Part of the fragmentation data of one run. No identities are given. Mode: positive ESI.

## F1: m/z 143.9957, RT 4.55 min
122.0167 21, 121.9662 39, 100.0284 53, 85.9612 33, 84.9583 100

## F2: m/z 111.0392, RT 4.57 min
111.0394 48, 107.9991 30, 99.9191 14, 99.0133 48, 98.0067 35
97.0271 38, 96.0091 72, 93.0408 19, 88.0223 100, 87.0026 87
79.0149 32, 77.9986 32

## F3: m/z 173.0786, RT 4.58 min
173.0808 100, 167.9501 22, 155.9776 31, 150.0124 29, 149.0109 7
146.0578 28, 140.0731 43, 131.9318 26, 130.9927 43, 97.1211 35

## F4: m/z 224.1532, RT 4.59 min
224.1527 100, 206.0894 11, 205.1772 10, 205.1115 11, 205.0892 10
205.0434 10, 187.1070 13, 183.0799 12, 169.0888 13, 168.0882 30
149.0861 11, 149.0148 29, 148.9648 12, 130.9989 15, 121.0326 10
113.0040 10, 112.9984 9, 112.0267 15, 98.9794 10, 97.9732 9
94.0580 14, 93.0514 11

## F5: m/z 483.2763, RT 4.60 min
483.2762 26, 447.3015 27, 382.7976 16, 368.1601 14, 332.1332 19
317.0378 14, 305.1101 16, 300.1183 15, 299.1096 22, 297.1141 69
291.1577 14, 280.7170 17, 279.1499 15, 279.1047 28, 261.1364 100
243.1235 63, 224.1456 15, 219.0497 16, 206.1094 14, 205.1136 18
187.0988 37, 169.0887 21

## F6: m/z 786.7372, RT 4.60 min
685.6636 17, 685.1705 27, 592.5536 16, 583.0720 32, 582.6939 21
582.5603 69, 557.0920 20, 521.2121 17, 504.2466 16, 500.3170 18
448.2998 19, 326.2585 18, 326.2326 19, 279.1474 19, 278.9910 19
261.1369 19, 225.1548 27, 224.1538 100, 205.1117 22, 187.0717 18
169.0994 24, 168.0892 26

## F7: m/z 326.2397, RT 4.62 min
285.2752 3, 280.1518 4, 279.1472 7, 262.1431 5, 261.1378 19
243.1261 7, 233.1512 3, 225.1564 18, 224.1540 100, 224.0801 3
224.0533 4, 223.9462 3, 223.0461 3, 205.1098 4, 168.0902 14
167.0228 3, 140.0766 6, 131.0768 4, 131.0010 5, 127.9480 3
121.0304 4

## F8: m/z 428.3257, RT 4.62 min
335.1750 10, 326.2380 10, 279.1467 5, 261.1351 9, 227.1621 100
226.1471 4, 225.1570 3, 224.2015 4, 224.1541 85, 187.1032 4
169.0913 4, 168.0898 12, 159.0833 5

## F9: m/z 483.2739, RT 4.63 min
483.2783 25, 449.2936 18, 448.3095 20, 447.2949 48, 393.9906 20
381.2162 19, 360.1330 19, 332.1694 21, 307.1832 18, 299.1126 45
298.1166 28, 297.1124 60, 282.2779 24, 281.0968 21, 279.1455 31
279.1063 24, 271.0818 23, 261.1360 100, 243.1923 20, 243.1240 40
226.1172 18, 187.1022 39

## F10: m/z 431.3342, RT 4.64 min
409.0842 8, 400.9785 13, 373.2243 20, 373.1936 11, 319.9687 10
297.1006 13, 297.0218 9, 295.1916 10, 261.1300 8, 242.9323 17
231.1222 13, 229.8847 11, 228.1649 48, 228.1218 17, 227.1618 100
224.1518 10, 221.1025 11, 209.0310 14, 203.0982 13, 186.9550 11
162.0921 10, 131.0383 14

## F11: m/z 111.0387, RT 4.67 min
111.0379 91, 100.8973 43, 83.0483 62, 77.9986 100

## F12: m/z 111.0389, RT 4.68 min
107.0221 23, 100.1200 27, 99.0111 100, 97.0261 55, 96.0082 62
88.0229 52, 87.0030 48, 79.0149 49, 78.0004 45

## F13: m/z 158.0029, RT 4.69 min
153.9780 28, 141.0891 93, 139.1102 62, 138.0524 47, 125.0215 94
107.0283 58, 98.1032 100, 85.0678 60

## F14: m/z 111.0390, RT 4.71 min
107.0242 36, 103.8682 8, 99.0121 36, 97.0468 40, 97.0258 35
96.0057 100, 88.0212 36, 87.0021 30, 79.0202 41

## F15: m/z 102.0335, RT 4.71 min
97.0314 33, 91.0250 29, 89.0181 29, 88.0213 100, 79.0155 97

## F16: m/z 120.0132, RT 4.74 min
108.5370 100, 107.5719 15, 107.5100 41, 97.5291 46, 81.5209 62

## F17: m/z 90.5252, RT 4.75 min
90.5288 35, 88.0224 63, 79.2219 12, 79.0167 100

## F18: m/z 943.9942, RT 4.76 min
943.9961 100, 883.0730 26, 850.3699 28, 800.9636 25, 786.8204 32
659.9756 24, 659.8530 25, 656.0337 34, 601.1897 28, 553.5417 22
541.0546 27, 537.9747 24, 525.8204 25, 501.1806 28, 493.9835 21
492.0192 21, 325.0669 25, 267.0355 29, 265.9386 27, 227.1680 30
168.0353 24, 157.1144 28

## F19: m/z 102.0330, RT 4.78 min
100.0325 32, 97.0288 39, 88.0235 92, 84.9592 50, 79.0190 100

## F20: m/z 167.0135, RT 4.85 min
151.0932 60, 151.0150 44, 149.9372 40, 143.9995 53, 131.0703 45
125.9857 100, 125.0705 37, 124.0906 52, 113.1033 39, 102.9707 53

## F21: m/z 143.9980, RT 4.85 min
143.9967 9, 125.9824 60, 121.9685 89, 102.9687 46, 92.0236 71
88.0437 30, 88.0269 72, 84.9605 100

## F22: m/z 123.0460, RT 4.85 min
123.0441 51, 113.0040 21, 111.0406 52, 109.0362 45, 102.0339 94
97.0302 65, 96.1305 21, 91.0251 49, 88.1071 17, 88.0201 100
79.0170 54

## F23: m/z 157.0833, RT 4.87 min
157.0857 100, 126.5444 28, 125.5556 31, 121.0612 19, 75.4114 30

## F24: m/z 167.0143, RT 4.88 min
158.0078 35, 151.0965 39, 149.9469 19, 149.0621 36, 143.9943 27
139.0423 66, 131.9297 26, 125.9874 84, 121.1006 51, 84.9586 100

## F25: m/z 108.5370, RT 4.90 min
96.0291 18, 87.0038 100, 86.0055 36, 77.0447 13

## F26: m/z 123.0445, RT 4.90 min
123.0412 45, 118.9358 5, 111.0399 30, 108.9745 7, 103.1059 13
102.9303 19, 102.0327 16, 100.0325 50, 97.0288 45, 95.1002 27
91.9931 10, 91.8768 12, 91.0251 31, 88.0217 87, 83.0647 28
79.0185 100, 76.0307 15

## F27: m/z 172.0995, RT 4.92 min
148.9747 56, 148.0202 75, 138.0431 100, 131.9319 72, 129.9823 86
119.0594 58, 118.9531 69, 113.1265 71

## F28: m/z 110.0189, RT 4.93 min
105.9288 31, 100.9213 17, 99.0161 66, 98.0147 61, 97.0252 39
96.8569 12, 96.0077 42, 88.0238 61, 87.0017 100, 84.0459 49

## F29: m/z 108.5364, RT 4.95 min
100.0265 49, 99.1377 22, 98.9636 37, 87.0039 84, 86.0073 79
77.9968 100

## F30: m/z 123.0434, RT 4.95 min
123.0443 76, 102.0346 76, 100.0318 72, 93.9867 63, 91.0271 94
90.0489 23, 88.0232 100, 79.0167 78

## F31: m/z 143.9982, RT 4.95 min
125.9858 32, 104.0080 42, 84.9590 100, 79.0167 53

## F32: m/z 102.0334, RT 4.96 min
97.0282 100, 88.0380 39, 88.0217 76, 80.8706 38, 79.0170 29

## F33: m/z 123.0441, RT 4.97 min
123.0449 34, 120.0484 33, 111.9876 34, 111.0680 8, 111.0533 25
109.0533 40, 104.9265 13, 102.0327 30, 100.0337 47, 97.0283 40
95.0924 16, 91.0262 37, 88.0233 100, 81.8965 25, 79.0176 40

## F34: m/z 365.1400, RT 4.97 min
365.1384 91, 345.1308 10, 329.8514 18, 321.0293 40, 301.0163 43
288.9641 37, 284.1350 37, 276.1000 28, 263.1352 38, 252.1494 61
250.9544 37, 240.9008 40, 201.0494 28, 153.1626 39, 98.9834 100

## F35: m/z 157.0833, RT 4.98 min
157.0842 100, 142.9916 9, 125.0171 8, 116.9731 14, 114.0524 16
106.9913 16

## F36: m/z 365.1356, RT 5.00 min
365.1349 100, 363.1996 50, 342.9075 37, 284.2692 44, 252.9646 47
235.0588 35, 233.0757 57, 200.8691 49, 198.0419 29, 150.9954 62

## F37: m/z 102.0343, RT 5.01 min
99.8795 27, 97.0311 35, 88.0753 16, 88.0233 100, 79.0204 34

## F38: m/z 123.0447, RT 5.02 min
123.0439 100, 111.0387 55, 106.0066 42, 90.9018 18, 88.0175 29
79.0167 50

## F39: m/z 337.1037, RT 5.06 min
337.1051 100, 335.1983 14, 331.2247 9, 322.0700 13, 299.9169 20
297.2478 19, 277.1083 15, 239.0252 9, 205.0406 11, 190.1597 9
176.9693 15, 154.9390 15, 151.0955 17, 125.0504 8

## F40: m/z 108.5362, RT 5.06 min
99.0487 53, 93.0562 63, 88.0044 93, 77.9090 100

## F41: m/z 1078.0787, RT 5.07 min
1076.5374 30, 1075.5349 24, 995.9326 15, 965.8546 20, 959.6000 19
957.6857 18, 943.9824 14, 913.6924 12, 911.3024 15, 871.9952 16
838.7627 13, 797.1867 12, 773.6926 26, 764.8760 15, 729.0784 17
689.7043 13, 628.3619 14, 592.3314 22, 394.8674 39, 234.0812 12
158.0867 24, 157.0845 100

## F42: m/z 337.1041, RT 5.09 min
337.1087 100, 335.1802 24, 333.3629 5, 321.3143 13, 319.2259 15
315.0590 12, 312.0527 18, 306.9954 14, 296.9875 4, 296.9155 18
296.8676 17, 293.9939 13, 271.9142 14, 258.0455 17, 237.1174 14
202.8376 13, 193.1126 17, 133.9697 17, 95.0459 19

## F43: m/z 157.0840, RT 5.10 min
157.0841 100, 147.0566 17, 133.9697 18, 128.9508 12, 112.0339 22
97.0056 13

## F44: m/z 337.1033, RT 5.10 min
337.1071 100, 329.1873 32, 308.8966 33, 302.1728 17, 301.0818 21
297.1108 49, 293.0028 40, 242.8609 36, 231.9661 41, 221.0257 42
219.0528 41, 200.9705 45, 145.0577 5, 140.0661 45, 125.1349 43
103.0917 15, 99.1219 31

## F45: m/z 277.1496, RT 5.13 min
262.0207 70, 259.0429 63, 247.0989 64, 243.0438 86, 240.0253 90
235.1410 93, 231.1222 51, 222.1532 87, 220.0278 84, 219.0499 76
218.1065 60, 214.9064 54, 196.9885 57, 193.9922 84, 191.0518 100
178.9957 40, 177.0514 81, 156.0348 47, 150.9807 76, 107.0674 71
99.9848 76, 97.9930 71

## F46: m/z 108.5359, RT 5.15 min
95.0110 50, 87.0028 100, 85.9926 5

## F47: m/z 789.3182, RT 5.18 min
789.3089 35, 751.3943 36, 656.6903 40, 628.2722 40, 591.1417 37
589.2003 32, 573.2171 41, 567.3824 39, 561.1773 42, 548.0267 32
450.0064 29, 401.6554 38, 387.2369 30, 384.1916 43, 381.0690 36
370.4181 48, 361.0317 36, 359.0287 28, 345.0974 39, 225.0544 53
182.0351 100, 157.0869 41

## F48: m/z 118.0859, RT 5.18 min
118.0854 100, 100.0384 14

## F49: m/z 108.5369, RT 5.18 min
103.0593 28, 98.0112 75, 89.0087 58, 87.0021 100

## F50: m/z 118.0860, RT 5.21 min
118.0863 100, 75.4545 7

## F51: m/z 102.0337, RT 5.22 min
100.0325 21, 100.0186 25, 98.0324 28, 97.0281 80, 88.0235 100
79.0164 45

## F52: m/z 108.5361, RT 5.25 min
100.0842 19, 97.0311 100, 87.0039 70

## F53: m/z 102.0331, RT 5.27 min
97.0282 95, 88.0225 100, 85.0293 29, 79.0173 38

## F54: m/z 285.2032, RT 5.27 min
285.2044 100, 268.1607 6, 266.0359 9, 261.0787 6, 246.0189 12
240.9410 6, 228.9182 7, 225.1530 7, 201.1904 9, 197.0081 5
193.7735 3, 163.0706 8, 143.0321 6, 141.0467 2, 113.0758 10
85.0968 9

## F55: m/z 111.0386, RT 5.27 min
99.0151 100, 98.0167 10, 97.0272 50, 87.0040 50

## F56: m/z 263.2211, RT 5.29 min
263.2223 100, 246.1312 57, 213.9749 31, 206.1525 50, 175.8789 28
175.1678 58, 167.0523 52, 157.1643 41, 154.9392 41, 152.0981 29
151.0978 73, 138.9860 52, 114.1353 50, 113.1287 40, 91.0744 59
90.0622 53, 89.0613 54

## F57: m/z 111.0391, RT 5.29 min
100.1220 34, 99.0112 95, 98.9637 67, 88.0231 82, 87.0040 100
83.0447 13, 79.0167 82, 77.9986 100

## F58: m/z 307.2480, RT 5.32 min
307.2443 100, 305.2528 38, 291.1954 32, 279.1208 44, 261.0497 26
251.1056 85, 243.0345 44, 227.1830 40, 219.1882 22, 207.1298 39
203.1436 36, 202.2011 59, 201.1791 39, 195.1218 60, 157.1568 30
151.0956 55, 139.0750 36, 133.0871 79, 117.0893 29, 101.9644 47
99.0804 48, 89.0587 58

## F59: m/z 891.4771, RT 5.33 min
881.5494 27, 804.6981 24, 746.7698 32, 708.0618 27, 684.6445 31
593.1787 25, 487.1630 30, 467.9919 30, 374.8969 22, 326.1089 25
325.1120 100, 325.0167 23, 289.0418 28, 241.0630 24, 164.0621 54
163.0589 73, 150.9148 29, 145.0488 76, 127.0368 28, 110.0354 38
91.0345 30, 85.0275 33

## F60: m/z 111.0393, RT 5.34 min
100.0941 10, 99.0156 100, 97.9865 69, 97.0252 80, 88.0212 74
87.0060 96, 79.0167 84

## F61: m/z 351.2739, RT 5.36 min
351.2743 84, 341.1647 40, 337.2434 44, 328.9890 34, 309.8758 61
308.8862 30, 298.1329 41, 289.1297 26, 277.1415 29, 263.2191 26
247.9934 45, 239.1852 47, 239.1562 39, 221.1439 34, 202.1842 31
201.1835 54, 177.1122 36, 157.1543 28, 133.0871 52, 129.0885 32
125.0482 41, 89.0607 100

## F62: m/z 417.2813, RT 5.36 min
417.2812 100, 415.2067 8, 398.3079 11, 376.7274 5, 362.9305 10
360.0919 9, 327.2030 3, 313.2057 3, 311.8245 5, 285.1781 5
236.9705 2, 224.0060 4, 216.9571 5, 191.1452 6, 157.1194 11
137.1057 3, 136.0811 7, 135.1134 5, 120.0898 10, 119.0885 11

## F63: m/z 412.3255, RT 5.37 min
412.3273 64, 396.3360 19, 396.3015 55, 395.3550 19, 395.3013 100
360.1221 23, 338.2006 20, 329.1405 23, 326.6746 20, 283.1722 36
233.1737 19, 227.9477 18, 205.1404 22, 201.1904 20, 180.1918 18
177.1132 18, 140.0638 17, 133.0862 75, 133.0646 21, 131.0724 21
119.0853 31, 89.0580 17

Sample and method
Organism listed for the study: Homo sapiens
MS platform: maXis
Method: UPLC-Q-TOF maXis positive mode
Material: personal beauty product
Data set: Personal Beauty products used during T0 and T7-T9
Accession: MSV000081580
